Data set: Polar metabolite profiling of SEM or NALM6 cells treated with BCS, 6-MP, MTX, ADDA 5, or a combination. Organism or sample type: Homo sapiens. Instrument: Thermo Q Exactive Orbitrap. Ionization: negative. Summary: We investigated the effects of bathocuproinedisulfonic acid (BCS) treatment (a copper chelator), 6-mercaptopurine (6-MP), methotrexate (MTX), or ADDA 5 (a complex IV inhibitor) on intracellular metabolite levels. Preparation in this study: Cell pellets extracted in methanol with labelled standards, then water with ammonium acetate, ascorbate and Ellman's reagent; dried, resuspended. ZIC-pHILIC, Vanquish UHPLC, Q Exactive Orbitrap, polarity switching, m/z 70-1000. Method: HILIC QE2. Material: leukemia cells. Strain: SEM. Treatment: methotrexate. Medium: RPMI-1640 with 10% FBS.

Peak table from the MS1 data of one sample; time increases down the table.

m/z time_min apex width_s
123.010 7.56 2.2e5 37
212.057 7.56 2.2e5 51
148.035 7.56 2.0e5 9
139.053 7.56 2.0e5 22
88.988 7.56 1.8e5 7
469.084 7.56 1.8e5 14
253.002 7.58 3.0e5 10
335.017 7.58 2.2e6 38
138.003 7.58 1.1e6 50
259.985 7.58 8.7e5 10
229.987 7.58 4.5e5 18
277.037 7.58 4.2e5 14
260.993 7.58 3.3e5 11
214.037 7.58 2.9e5 18
287.058 7.58 2.3e5 26
297.047 7.58 2.0e5 7
320.043 7.63 1.6e6 15
476.086 7.63 8.7e5 16
374.078 7.63 7.7e5 12
531.116 7.63 5.7e5 13
453.089 7.63 4.1e5 7
189.022 7.63 3.3e5 13
131.017 7.63 2.7e5 15
365.036 7.63 1.8e5 18
283.264 7.65 6.6e5 62
407.064 7.65 2.3e5 30
307.989 7.66 5.7e5 38
319.047 7.66 4.9e5 16
128.000 7.66 3.4e5 37
187.073 7.66 2.8e5 16
74.025 7.66 2.8e5 47
142.016 7.66 2.5e5 41
232.051 7.66 2.2e5 10
199.037 7.66 2.0e5 19
316.068 7.66 1.8e5 18
248.078 7.68 2.3e5 54
233.048 7.68 1.0e6 14
323.043 7.68 9.0e5 16
112.989 7.68 3.0e5 32
322.047 7.68 2.6e5 16
475.089 7.68 2.5e5 15
549.987 7.68 2.4e5 18
261.043 7.68 1.7e5 19
474.087 7.70 2.6e5 19
437.074 7.70 1.9e5 12
94.981 7.71 1.8e6 9
419.065 7.71 6.4e5 13
479.085 7.71 4.6e5 22
225.041 7.71 2.6e5 32
207.035 7.71 2.4e5 25
113.026 7.73 7.2e5 28
172.026 7.73 6.6e5 35
71.014 7.73 5.7e5 25
127.005 7.73 4.2e5 34
575.107 7.73 4.1e5 13
199.026 7.73 2.0e5 37
130.011 7.73 1.7e5 12
165.020 7.73 1.7e5 46
257.031 7.76 3.0e6 14
233.031 7.76 1.5e6 18
243.051 7.76 1.5e6 26
119.036 7.76 9.4e5 37
304.048 7.76 6.0e5 19
123.016 7.76 4.6e5 35
286.057 7.76 3.8e5 16
98.025 7.76 3.7e5 41
405.048 7.76 3.4e5 29
218.031 7.76 3.1e5 38
375.058 7.76 2.4e5 13
127.042 7.76 1.8e5 34
401.057 7.78 3.9e5 33
259.046 7.78 1.6e6 24
141.021 7.78 1.5e6 34
505.065 7.78 6.7e5 16
183.031 7.78 5.1e5 34
294.083 7.78 4.9e5 19
486.110 7.78 3.3e5 14
155.036 7.78 1.8e5 41
291.008 7.80 4.1e5 22
201.041 7.81 1.3e6 43
189.053 7.81 5.4e5 29
88.988 7.81 2.1e5 40
391.052 7.81 1.9e5 19
409.043 7.82 1.2e6 22
586.993 7.82 6.2e5 10
408.060 7.82 5.0e5 18
331.048 7.82 4.8e5 18
523.075 7.82 4.0e5 16
427.054 7.82 3.0e5 15
408.047 7.82 3.0e5 23
426.070 7.82 2.5e5 4
332.063 7.82 2.5e5 19
206.031 7.83 3.0e6 31
131.019 7.83 1.3e6 13
406.044 7.83 1.2e6 23
192.052 7.83 1.1e6 21
168.014 7.83 6.3e5 51
177.041 7.83 4.7e5 28
125.026 7.83 4.6e5 44
100.040 7.83 4.3e5 56
425.058 7.83 2.7e5 16
272.089 7.83 2.4e5 22
228.052 7.83 1.8e5 25
494.096 7.83 1.8e5 15
485.126 7.85 3.5e5 15
162.042 7.85 1.5e6 34
118.016 7.85 1.1e6 29
381.079 7.85 5.7e5 22
217.036 7.85 4.2e5 25
389.053 7.85 4.0e5 19
398.058 7.85 3.8e5 25
229.036 7.85 3.5e5 20
421.043 7.85 2.4e5 16
130.011 7.85 2.0e5 7
503.084 7.85 1.9e5 17
251.997 7.85 1.8e5 17
193.024 7.85 1.7e5 25
189.041 7.85 1.7e5 22
382.063 7.87 5.0e5 21
390.049 7.88 1.5e6 18
305.051 7.88 9.4e5 29
357.094 7.88 6.3e5 18
377.073 7.88 6.0e5 15
504.082 7.88 4.0e5 16
424.054 7.88 3.8e5 18
405.060 7.88 3.4e5 15
364.052 7.88 3.3e5 18
110.026 7.88 3.0e5 47
132.032 7.88 2.5e5 27
221.031 7.88 2.3e5 18
616.088 7.88 2.2e5 22
249.043 7.88 2.2e5 24
81.046 7.88 2.1e5 38
130.020 7.88 1.9e5 19
224.003 7.88 1.9e5 13
330.047 7.90 2.0e5 22
159.031 7.90 5.6e5 28
151.998 7.90 4.1e5 18
404.064 7.90 3.2e5 21
350.073 7.90 2.8e5 21
126.021 7.90 2.0e5 40
262.057 7.92 1.0e6 22
404.045 7.92 2.2e5 28
325.998 7.93 2.9e5 16
422.004 7.93 2.8e5 24
364.069 7.93 2.2e5 12
164.057 7.93 2.2e5 15
403.061 7.95 1.7e6 22
87.009 7.95 2.4e6 37
94.981 7.95 2.1e6 13
86.025 7.95 7.2e5 38
303.036 7.95 6.5e5 47
234.062 7.95 6.1e5 21
131.036 7.95 2.0e5 24
449.075 7.95 1.8e5 21
431.077 7.97 2.9e5 25
185.988 7.98 2.3e5 40
362.042 8.00 1.8e6 13
378.049 8.00 1.8e6 12
277.037 8.00 1.5e6 12
433.080 8.00 7.0e5 11
336.074 8.00 5.0e5 8
361.058 8.00 4.8e5 11
276.041 8.00 4.2e5 11
397.008 8.00 3.8e5 13
166.055 8.00 3.4e5 60
232.047 8.00 2.8e5 24
334.058 8.00 2.6e5 16
270.008 8.00 2.5e5 11
379.068 8.00 2.5e5 12
379.033 8.00 2.2e5 13
432.082 8.00 1.9e5 12
495.080 8.00 1.9e5 13
345.028 8.00 1.8e5 11
476.072 8.00 1.8e5 9
477.069 8.02 7.5e5 12
375.038 8.02 5.1e5 12
362.054 8.03 1.8e6 11
380.065 8.03 7.6e5 13
328.068 8.03 3.9e5 21
465.070 8.03 2.4e5 11
204.052 8.03 2.2e5 31
380.052 8.05 8.8e5 12
377.053 8.05 5.0e5 12
393.049 8.05 3.4e5 12
346.078 8.05 1.7e6 18
327.047 8.05 8.9e5 10
123.058 8.05 6.2e5 12
287.052 8.05 4.7e5 15
319.067 8.05 2.4e5 20
318.064 8.05 2.3e5 12
130.011 8.05 2.1e5 12
243.062 8.05 2.0e5 17
333.028 8.05 1.8e5 16
542.045 8.05 1.8e5 11
153.068 8.08 6.0e5 13
376.050 8.08 6.0e5 16
189.022 8.08 2.6e5 16
231.032 8.08 2.3e5 12
314.052 8.08 1.9e5 19
320.063 8.10 1.5e6 14
222.063 8.10 6.6e5 8
163.017 8.10 4.7e5 19
255.062 8.10 3.8e5 10
111.021 8.10 2.7e5 21
455.040 8.10 2.3e5 19
256.237 8.10 2.0e5 56
163.017 8.10 2.0e5 12
138.969 8.10 1.7e5 15
403.556 8.12 3.5e5 12
94.981 8.12 2.2e6 31
291.053 8.12 1.7e6 13
229.959 8.12 6.5e5 17
402.991 8.12 5.3e5 13
292.067 8.12 3.9e5 47
808.123 8.12 3.2e5 15
275.022 8.12 2.0e5 11
247.063 8.14 2.8e5 13
290.057 8.15 4.3e5 13
411.089 8.15 2.4e5 6
127.022 8.15 1.7e5 12
366.073 8.15 1.7e5 10
372.073 8.17 5.2e5 9
335.064 8.17 3.3e5 14
373.070 8.17 2.3e6 8
369.013 8.17 1.9e6 18
212.076 8.17 1.0e6 62
367.069 8.17 7.3e5 9
393.079 8.17 5.6e5 8
341.975 8.17 5.5e5 12
143.109 8.17 3.7e5 54
91.022 8.17 3.4e5 48
387.066 8.17 3.2e5 9
183.042 8.17 2.4e5 15
328.013 8.17 2.3e5 8
156.031 8.17 2.1e5 10
293.176 8.17 2.0e5 13
171.140 8.17 1.9e5 25
139.053 8.17 1.8e5 9
250.984 8.17 1.7e5 7
292.056 8.17 1.7e5 13
365.084 8.19 1.5e6 12
133.016 8.20 2.5e6 34
109.042 8.20 1.5e6 12
80.965 8.20 7.7e5 50
246.062 8.20 7.6e5 11
153.032 8.20 5.2e5 12
305.024 8.20 4.2e5 9
219.051 8.20 4.2e5 15
121.042 8.20 4.1e5 16
163.081 8.20 3.9e5 10
76.970 8.20 3.9e5 40
367.988 8.20 3.7e5 26
262.018 8.20 2.6e5 10
204.016 8.20 2.2e5 23
202.050 8.20 2.2e5 9
242.177 8.20 2.1e5 60
103.032 8.20 2.1e5 10
124.989 8.20 1.7e5 18
375.085 8.22 3.4e5 8
71.014 8.22 1.2e6 9
157.063 8.22 9.3e5 10
345.075 8.22 7.6e5 10
446.991 8.22 7.0e5 13
275.002 8.22 4.5e5 18
349.014 8.22 3.3e5 13
318.083 8.22 2.7e5 22
315.034 8.22 2.3e5 26
367.999 8.22 2.0e5 20
250.057 8.22 1.7e5 7
353.009 8.24 4.8e5 12
195.052 8.25 2.4e6 15
117.021 8.25 1.0e6 10
163.018 8.25 9.4e5 16
293.069 8.25 5.9e5 12
106.997 8.25 3.9e5 19
515.035 8.25 3.5e5 16
258.023 8.25 3.4e5 11
176.057 8.25 3.4e5 10
181.073 8.25 2.7e5 6
219.176 8.25 2.3e5 62
217.036 8.25 1.8e5 7
336.062 8.27 2.8e6 13
339.074 8.27 2.1e6 9
349.039 8.27 1.4e6 19
338.077 8.27 6.7e5 8
202.037 8.27 4.9e5 38
371.029 8.27 3.7e5 10
418.996 8.27 3.4e5 13
307.067 8.27 3.3e5 12
342.021 8.27 2.3e5 10
365.013 8.27 2.1e5 6
567.049 8.27 2.0e5 6
325.058 8.27 2.0e5 13
309.082 8.27 1.9e5 6
122.992 8.27 1.9e5 51
233.155 8.27 1.7e5 7
157.013 8.27 1.7e5 9
316.991 8.29 1.9e6 12
366.997 8.29 1.3e6 25
329.073 8.29 1.1e6 7
487.040 8.29 8.9e5 7
211.002 8.29 8.4e5 12
124.000 8.29 6.8e5 62
155.994 8.29 4.9e5 22
185.970 8.29 4.4e5 15
353.019 8.29 3.3e5 7
351.055 8.29 3.0e5 11
325.023 8.29 1.9e5 9
428.095 8.29 1.8e5 7
331.078 8.29 1.8e5 9
357.068 8.29 1.7e5 8
289.029 8.29 1.7e5 4
263.058 8.32 3.0e6 12
87.009 8.32 2.0e6 9
71.014 8.32 1.3e6 7
281.057 8.32 1.3e6 9
262.062 8.32 5.9e5 12
295.013 8.32 4.4e5 8
155.001 8.32 3.7e5 16
343.034 8.32 3.5e5 8
391.001 8.32 2.5e5 7
342.980 8.32 2.4e5 10
73.029 8.32 2.2e5 15
361.078 8.32 1.7e5 4
321.046 8.34 8.7e5 22
341.018 8.34 2.3e6 12
117.021 8.34 2.1e6 9
89.024 8.34 2.0e6 15
313.023 8.34 1.6e6 9
291.083 8.34 1.3e6 16
299.062 8.34 7.6e5 10
459.045 8.34 4.9e5 7
273.073 8.34 3.1e5 12
322.078 8.34 2.2e5 6
351.003 8.34 2.1e5 23
664.119 8.36 3.7e5 10
99.009 8.37 1.3e6 4
134.990 8.37 9.5e5 9
162.972 8.37 4.7e5 7
328.060 8.37 4.2e5 4
165.068 8.37 3.9e5 12
271.067 8.37 3.6e5 9
377.034 8.37 3.1e5 19
130.982 8.37 2.9e5 10
203.038 8.37 2.4e5 15
307.030 8.37 2.3e5 15
247.027 8.37 2.2e5 16
264.061 8.37 2.0e5 16
354.068 8.37 1.7e5 6
160.993 8.39 1.6e6 16
355.052 8.39 9.5e5 28
135.039 8.39 5.9e5 13
215.068 8.39 3.7e5 16
185.010 8.39 3.7e5 15
380.986 8.39 2.9e5 12
88.988 8.39 2.8e5 10
102.977 8.39 2.3e5 7
126.021 8.39 2.0e5 6
279.041 8.39 2.0e5 10
450.090 8.39 1.8e5 10
259.057 8.42 4.3e5 12
461.105 8.42 2.7e5 9
267.008 8.42 1.8e5 6
281.051 8.44 2.6e6 6
277.057 8.44 1.2e6 24
357.058 8.44 7.8e5 11
230.067 8.44 5.6e5 16
200.021 8.44 4.9e5 19
189.041 8.44 4.7e5 18
305.015 8.44 2.6e5 9
331.067 8.44 2.3e5 10
349.059 8.44 2.3e5 9
352.057 8.44 2.3e5 26
177.041 8.44 2.3e5 6
249.043 8.44 2.2e5 10
373.078 8.44 2.1e5 19
244.023 8.44 2.0e5 5
219.051 8.44 2.0e5 9
343.052 8.44 1.9e5 5
289.056 8.44 1.9e5 9
310.998 8.46 2.2e5 10
263.041 8.46 7.8e5 13
334.058 8.46 3.6e5 8
158.995 8.46 3.2e5 10
350.054 8.46 2.7e5 16
351.094 8.46 2.4e5 7
285.049 8.46 2.3e5 9
331.029 8.46 1.9e5 9
393.049 8.46 1.7e5 9
348.057 8.48 9.8e5 12
353.053 8.48 8.4e5 16
286.057 8.48 7.1e5 11
88.040 8.49 1.8e6 22
288.041 8.49 1.1e6 6
323.043 8.49 1.1e6 6
319.048 8.49 6.7e5 6
174.042 8.49 5.7e5 23
362.054 8.49 5.0e5 9
375.998 8.49 4.0e5 10
